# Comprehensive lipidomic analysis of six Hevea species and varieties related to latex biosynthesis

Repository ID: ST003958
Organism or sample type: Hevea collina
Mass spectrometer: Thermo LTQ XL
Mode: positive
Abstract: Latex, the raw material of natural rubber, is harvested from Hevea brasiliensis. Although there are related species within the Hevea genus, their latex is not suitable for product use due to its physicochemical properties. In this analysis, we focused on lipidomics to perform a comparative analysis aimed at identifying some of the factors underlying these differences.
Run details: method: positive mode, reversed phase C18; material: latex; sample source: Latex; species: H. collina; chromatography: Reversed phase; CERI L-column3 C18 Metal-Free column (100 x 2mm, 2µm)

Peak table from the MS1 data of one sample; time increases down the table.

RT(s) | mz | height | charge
9 | 341.1 | 4.7e3 | -
21 | 359.0 | 4.0e3 | -
21 | 1129.9 | 5.6e3 | -
33 | 1181.1 | 1.8e3 | -
34 | 221.1 | 4.5e3 | -
35 | 299.1 | 5.8e3 | -
35 | 223.1 | 2.3e3 | -
40 | 219.2 | 2.0e3 | -
41 | 341.1 | 3.7e3 | -
50 | 1181.1 | 1.8e3 | -
55 | 223.1 | 2.1e3 | -
60 | 341.1 | 3.8e3 | -
62 | 355.1 | 6.8e3 | -
70 | 485.4 | 4.5e3 | -
73 | 293.1 | 7.1e3 | -
73 | 439.0 | 5.5e3 | -
73 | 499.3 | 3.5e3 | -
73 | 341.1 | 3.0e3 | -
74 | 277.1 | 5.1e3 | -
74 | 299.1 | 3.6e3 | -
84 | 743.4 | 4.5e3 | -
87 | 219.2 | 2.5e3 | -
87 | 996.6 | 5.2e3 | -
87 | 768.5 | 2.8e3 | -
89 | 299.1 | 4.4e3 | -
89 | 223.1 | 2.4e3 | -
90 | 503.3 | 3.0e3 | -
90 | 341.1 | 3.1e3 | -
91 | 997.6 | 3.4e3 | -
91 | 225.0 | 2.2e3 | -
94 | 1314.3 | 2.2e3 | -
95 | 365.1 | 4.0e3 | -
103 | 503.1 | 3.2e3 | -
104 | 221.1 | 4.1e3 | -
104 | 359.0 | 3.4e3 | -
104 | 341.1 | 3.2e3 | -
106 | 503.1 | 3.9e3 | -
112 | 1129.9 | 5.7e3 | -
114 | 299.1 | 5.2e3 | -
116 | 221.1 | 4.7e3 | -
